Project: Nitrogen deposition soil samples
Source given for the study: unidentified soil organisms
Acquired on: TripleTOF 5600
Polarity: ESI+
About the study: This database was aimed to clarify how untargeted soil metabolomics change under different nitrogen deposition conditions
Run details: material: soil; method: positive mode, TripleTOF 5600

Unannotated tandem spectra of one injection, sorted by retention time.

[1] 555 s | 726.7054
LARGE [>30%]	381.3831; 645.6270; 663.6359; 681.6483
MEDIUM [5-30%]	364.3574
SMALL [<5%]	100.1133

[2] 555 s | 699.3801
LARGE [>30%]	384.3286; 663.5790; 681.5991
MEDIUM [5-30%]	100.1138; 119.0854; 381.3959; 382.2903; 399.3315; 628.4229; 681.5715
SMALL [<5%]	69.0723

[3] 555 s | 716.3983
LARGE [>30%]	119.0872; 699.3790
MEDIUM [5-30%]	133.0617; 169.1338; 384.3395; 539.2673; 563.2759; 565.2974; 599.4423; 663.5348; 663.5909; 681.5771; 698.6117; 699.6163

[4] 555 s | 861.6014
LARGE [>30%]	598.4276; 679.5249; 715.5441
MEDIUM [5-30%]	212.1649; 240.1591; 321.2560; 697.5316; 861.6068
SMALL [<5%]	118.1239; 153.1275; 339.2672; 491.3749; 509.3945; 645.6342

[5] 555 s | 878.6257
LARGE [>30%]	598.4262; 679.5175; 715.5410
MEDIUM [5-30%]	212.1646; 240.1573; 509.3866; 697.5173; 697.5622; 861.5685; 861.6003
SMALL [<5%]	153.1257; 169.1350; 321.2614; 750.5212

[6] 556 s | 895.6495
LARGE [>30%]	195.0359; 665.6038; 701.6115; 895.6431
MEDIUM [5-30%]	384.3252; 401.3485; 683.6018
SMALL [<5%]	116.9688; 401.3685; 645.6232; 665.6522; 702.6194; 878.5677; 892.7943

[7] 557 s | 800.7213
LARGE [>30%]	665.5959; 701.6146
MEDIUM [5-30%]	384.3299; 401.3511; 683.5938; 683.6261; 746.5043; 747.5714; 765.5314; 800.7206
SMALL [<5%]	227.1247; 517.3529; 666.6245; 764.5977

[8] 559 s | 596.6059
LARGE [>30%]	285.2974; 286.3001; 312.3156
MEDIUM [5-30%]	284.2936; 287.3054; 294.2880; 310.3091; 311.3124; 313.3216
SMALL [<5%]	276.2803; 277.2788; 293.2856; 295.2861; 296.2839

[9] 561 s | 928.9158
LARGE [>30%]	310.3113; 619.6084
MEDIUM [5-30%]	293.2851; 332.2943
SMALL [<5%]	275.2819; 619.4269

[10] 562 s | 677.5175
LARGE [>30%]	231.1715; 419.3716; 447.3597; 677.5186
MEDIUM [5-30%]	86.0975; 155.1130; 185.1674; 344.2529; 368.3539; 464.3712; 564.4313; 564.4548; 623.5551; 659.5125

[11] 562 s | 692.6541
LARGE [>30%]	310.3113; 365.3385
MEDIUM [5-30%]	83.0856; 163.1444; 275.2726; 293.2739; 310.3363; 329.3171; 347.3262; 347.3425; 383.3452; 383.3825; 657.4376; 674.5416

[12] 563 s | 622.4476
LARGE [>30%]	310.3106; 311.3142; 312.3174; 313.3202
MEDIUM [5-30%]	83.0871; 97.1020; 275.2741; 276.2763; 277.2843; 293.2811; 294.2860; 295.2890; 296.2970
SMALL [<5%]	95.0872

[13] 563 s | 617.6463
LARGE [>30%]	308.2921; 333.2936
MEDIUM [5-30%]	67.0587; 275.2686; 310.3054; 334.2960; 564.4766; 581.4891
SMALL [<5%]	121.1027

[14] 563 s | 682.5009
LARGE [>30%]	646.6292
MEDIUM [5-30%]	365.3600; 381.3822; 382.3878; 664.6412; 665.5132
SMALL [<5%]	86.0972; 100.1120; 245.1865; 310.3119; 421.3423

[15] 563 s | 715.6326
LARGE [>30%]	381.3804; 382.3830; 679.6016
MEDIUM [5-30%]	355.2983; 384.3219; 393.3709; 398.3410; 401.3606; 415.3618; 646.6118; 646.6260; 679.6362; 697.6188; 715.6349

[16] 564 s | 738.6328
LARGE [>30%]	377.3184; 385.3305; 395.3344; 429.3681
MEDIUM [5-30%]	251.1775; 310.3019; 310.3178; 377.3353; 384.3247; 403.3588; 411.3317; 411.3556; 411.3859; 720.5187

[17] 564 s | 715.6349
LARGE [>30%]	398.3375; 679.6007; 679.6277
MEDIUM [5-30%]	384.3147; 384.3351; 401.3504; 406.3352; 415.3634; 679.5158; 679.5541; 679.6500; 697.6216; 697.6730
SMALL [<5%]	697.5882

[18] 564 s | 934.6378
LARGE [>30%]	749.4196; 934.6404
MEDIUM [5-30%]	415.1745; 471.2352; 527.2955; 563.2223; 581.2363; 619.2922; 637.2925; 675.3439; 693.3588; 731.4162; 787.4772; 805.4886

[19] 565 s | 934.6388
LARGE [>30%]	749.4204; 934.6367
MEDIUM [5-30%]	415.1689; 471.2408; 527.3020; 581.2380; 619.2993; 637.2931; 639.4213; 675.3478; 693.3700; 731.3979; 731.4319; 805.4865

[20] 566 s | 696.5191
LARGE [>30%]	310.3134; 387.3233; 574.4249; 661.4969; 678.6589
MEDIUM [5-30%]	311.3087; 387.2908; 387.3438; 461.3116; 461.3450; 660.6467; 678.5937; 687.4890; 687.5192

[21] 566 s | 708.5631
LARGE [>30%]	245.1845; 447.3650; 691.5260
MEDIUM [5-30%]	86.0977; 199.1877; 227.1716; 419.3524; 419.3762; 464.3654; 560.4473; 578.4551; 637.5651; 691.5678
SMALL [<5%]	132.1034

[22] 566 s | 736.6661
LARGE [>30%]	427.3529
MEDIUM [5-30%]	310.3116; 409.3565; 701.5722; 719.5917
SMALL [<5%]	245.1882; 409.3092; 409.3389; 427.2725; 428.3556; 683.6077; 701.6065; 718.5179; 718.5709

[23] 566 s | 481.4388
LARGE [>30%]	109.1028; 155.1075; 172.1336; 463.4422
MEDIUM [5-30%]	67.0559; 71.0573; 81.0721; 99.0785; 111.1146; 137.0962; 189.1265; 421.3545
SMALL [<5%]	83.0872; 97.1012

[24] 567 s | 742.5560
LARGE [>30%]	223.1427; 310.3077; 415.3540; 419.3517; 433.2624; 447.3605
MEDIUM [5-30%]	147.0795; 311.2967; 332.2934; 391.2013; 397.3360; 447.3772; 465.3903; 689.4922

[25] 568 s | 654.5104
LARGE [>30%]	145.0671; 149.0931; 203.1370; 435.3628; 636.5225; 636.5812; 637.4297; 637.4646; 637.5010
MEDIUM [5-30%]	185.1309; 282.2816; 290.1485; 325.1406; 407.3647

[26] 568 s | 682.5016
LARGE [>30%]	646.6307
MEDIUM [5-30%]	245.1867; 364.3606; 365.3583; 381.3833; 382.3876; 421.3398; 552.4368; 664.6450; 665.5189
SMALL [<5%]	86.0978; 100.1130; 310.3099; 393.3466

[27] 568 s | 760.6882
LARGE [>30%]	665.5892; 701.6108
MEDIUM [5-30%]	384.3228; 397.3505; 401.3415; 401.3600; 451.3664; 679.6042; 683.6110; 701.6387; 742.5270; 760.6898
SMALL [<5%]	355.3061; 706.5167

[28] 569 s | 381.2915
LARGE [>30%]	297.1929; 381.2950
MEDIUM [5-30%]	94.0656; 136.1149; 213.0966; 255.1456; 339.2323; 339.2488
SMALL [<5%]	79.0571; 81.0697; 97.1024; 255.1618

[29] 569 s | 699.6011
LARGE [>30%]	663.5732; 681.5948; 699.5957
MEDIUM [5-30%]	382.3047; 384.3193; 399.3267; 401.3527; 417.3526; 509.3878; 646.5095; 664.5786; 681.4569; 681.5605; 690.5471

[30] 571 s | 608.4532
LARGE [>30%]	411.3480; 429.3665; 608.4611
MEDIUM [5-30%]	284.2874; 293.2101; 299.3140; 311.3065; 327.2711; 393.3524; 411.3687; 573.4114; 573.4420; 590.4902; 591.4310

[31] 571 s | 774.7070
LARGE [>30%]	384.3246; 401.3488; 412.3501; 693.6138; 693.6364; 701.6176; 729.6404
MEDIUM [5-30%]	411.3509; 412.3728; 665.5824; 721.5268; 729.5990; 729.6758; 739.6081

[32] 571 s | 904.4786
LARGE [>30%]	460.3365; 542.2570; 689.3295; 872.4326; 904.4674
MEDIUM [5-30%]	460.3172; 461.3329; 541.2629; 574.2778; 689.3635; 869.5651; 872.4775; 873.4499; 887.6491

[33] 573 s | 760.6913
LARGE [>30%]	384.3233; 401.3507; 665.5960; 701.6191
MEDIUM [5-30%]	355.3066; 683.6125; 725.5244; 725.5994; 760.6901
SMALL [<5%]	297.2197; 367.2924; 384.3501; 401.3140; 707.5240

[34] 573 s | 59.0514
LARGE [>30%]	43.0202
MEDIUM [5-30%]	41.0394; 42.0141
SMALL [<5%]	41.0431; 44.0274; 53.0027; 54.0129

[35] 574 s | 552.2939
LARGE [>30%]	105.0691; 107.0478; 121.0643; 133.0659; 145.0672; 147.0814; 163.0737; 325.1356; 517.2712; 517.4609; 552.2980
MEDIUM [5-30%]	173.1006; 223.1299; 499.4526

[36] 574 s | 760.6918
LARGE [>30%]	384.3242; 401.3546; 665.5998; 701.6146
MEDIUM [5-30%]	177.0547; 355.2958; 401.3285; 683.6119; 725.5807
SMALL [<5%]	635.4340; 666.5849; 683.5723; 707.5751; 760.6943

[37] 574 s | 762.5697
LARGE [>30%]	384.3259; 546.4932; 564.4991; 667.6067
MEDIUM [5-30%]	292.2596; 367.2988; 401.3513; 665.5901; 685.6155; 703.6127; 726.5563; 727.5444; 744.5905; 762.5743

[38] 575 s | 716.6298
LARGE [>30%]	663.5865; 681.5876; 699.5990
MEDIUM [5-30%]	382.3077; 384.3248; 399.3378; 401.3499; 417.3526; 662.6038; 663.5538; 681.4494; 681.5078; 682.5962; 699.6465

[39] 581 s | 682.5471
LARGE [>30%]	646.6302; 664.6414
MEDIUM [5-30%]	217.1548; 365.3590; 382.3877; 665.5187
SMALL [<5%]	100.1119; 364.3586; 381.3951; 383.2390; 421.3746; 449.3695; 493.3868; 637.5408

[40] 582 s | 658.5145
LARGE [>30%]	358.3097; 359.3088; 401.3617; 605.4680; 605.4955; 622.4714; 623.4617; 640.4947; 640.5828; 658.5201
MEDIUM [5-30%]	80.0496; 83.0832; 376.3396; 622.5333

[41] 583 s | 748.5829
LARGE [>30%]	385.3275; 665.6117; 667.6033; 703.6244; 704.6208
MEDIUM [5-30%]	384.3287; 386.3369; 402.3560; 568.4724; 667.5662; 667.6410; 695.5084; 704.6571; 713.5471

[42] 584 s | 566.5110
LARGE [>30%]	548.4849; 550.6116; 550.6367
MEDIUM [5-30%]	81.0716; 107.0501; 145.0650; 276.2280; 276.2409; 453.3704; 531.4944; 550.6729

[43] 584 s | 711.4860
LARGE [>30%]	693.5761
MEDIUM [5-30%]	95.0858; 105.0713; 109.1036; 235.2055; 365.3633; 384.3249; 657.4833; 666.6946; 675.5219; 675.5524; 676.4804; 676.5788; 694.5247

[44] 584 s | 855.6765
LARGE [>30%]	802.5620; 820.6671; 855.6727
MEDIUM [5-30%]	249.1451; 427.3613; 441.2943; 723.6210; 820.5316
SMALL [<5%]	81.0697

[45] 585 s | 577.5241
LARGE [>30%]	83.0883; 149.0248; 263.2350; 542.4918; 559.4830; 559.5131; 577.5239
MEDIUM [5-30%]	189.1662; 280.2580

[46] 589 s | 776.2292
LARGE [>30%]	281.0509; 341.0186; 355.0682; 371.1009; 429.0899; 445.1161; 776.2313
MEDIUM [5-30%]	223.0630; 266.9984; 297.0801; 415.0383; 503.1032; 519.1335; 741.1868

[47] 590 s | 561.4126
LARGE [>30%]	177.0537
MEDIUM [5-30%]	95.0835; 109.1031; 117.0346; 145.0282; 282.2739; 498.3721; 508.4234; 525.4388; 526.4114; 543.4651; 545.2593; 561.4101
SMALL [<5%]	498.4793

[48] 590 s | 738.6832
LARGE [>30%]	245.1859; 312.3254; 427.3550; 449.3733; 693.5503
MEDIUM [5-30%]	86.0968; 199.1809; 227.1792; 358.2737; 421.3834; 467.3815; 580.4590; 580.4799; 721.5683

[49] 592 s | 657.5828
LARGE [>30%]	384.3251; 639.5560; 639.5786
MEDIUM [5-30%]	95.0853; 105.0705; 117.0732; 291.2697; 358.3091; 401.3615; 622.5067
SMALL [<5%]	109.1053; 119.0845; 375.3488; 430.3760

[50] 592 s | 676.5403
LARGE [>30%]	338.3410; 339.3452; 676.5391
MEDIUM [5-30%]	121.0969; 304.3145; 321.3142; 322.3094; 355.3428; 358.3097; 365.2733; 623.4541; 641.4767; 641.5804; 659.4520

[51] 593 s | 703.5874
LARGE [>30%]	667.6044
MEDIUM [5-30%]	384.3301; 385.3300; 386.3367; 401.3617; 402.3614; 403.3616; 668.6075; 685.5852; 685.6094
SMALL [<5%]	355.2978; 404.3729; 686.6182; 686.6454

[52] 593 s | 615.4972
LARGE [>30%]	615.4971
MEDIUM [5-30%]	363.2536; 411.3737; 412.3690; 580.4689; 597.4702; 598.5078
SMALL [<5%]	95.0849; 105.0677; 177.1680; 337.2656; 412.3533; 523.4481; 597.5562

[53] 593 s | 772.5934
LARGE [>30%]	245.1861; 427.3600; 449.3789; 580.4659; 665.5768; 693.5374; 693.5659; 772.5834
MEDIUM [5-30%]	384.3209; 384.3423; 401.3608; 719.5303; 737.5828; 754.5563

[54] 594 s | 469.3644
LARGE [>30%]	109.1075; 433.4520; 452.3831
MEDIUM [5-30%]	59.0497

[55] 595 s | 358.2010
LARGE [>30%]	46.0691; 80.0517
MEDIUM [5-30%]	161.0970; 341.0908

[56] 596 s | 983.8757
LARGE [>30%]	665.5969; 983.8748
MEDIUM [5-30%]	384.3332; 401.3539; 683.6072; 947.8264; 965.8703; 965.9020
SMALL [<5%]	355.3116; 384.2985; 666.6102; 947.9011

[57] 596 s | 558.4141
LARGE [>30%]	558.4214
MEDIUM [5-30%]	80.0485; 80.0557; 140.0692; 158.0877; 184.0591; 186.1306; 523.4283
SMALL [<5%]	85.1078; 91.0522; 95.0908; 99.0448

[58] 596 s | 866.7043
LARGE [>30%]	579.4597; 866.6958
MEDIUM [5-30%]	849.6409
SMALL [<5%]	217.1896; 253.2159; 813.6389; 831.6124

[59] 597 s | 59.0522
LARGE [>30%]	43.0193
MEDIUM [5-30%]	42.0130

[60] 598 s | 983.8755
LARGE [>30%]	665.5931; 983.8649
MEDIUM [5-30%]	384.3214; 401.3463; 666.5975; 683.6039; 947.8227; 947.8553; 965.8621; 965.8949
SMALL [<5%]	384.3407; 386.3387; 665.5471; 947.8762
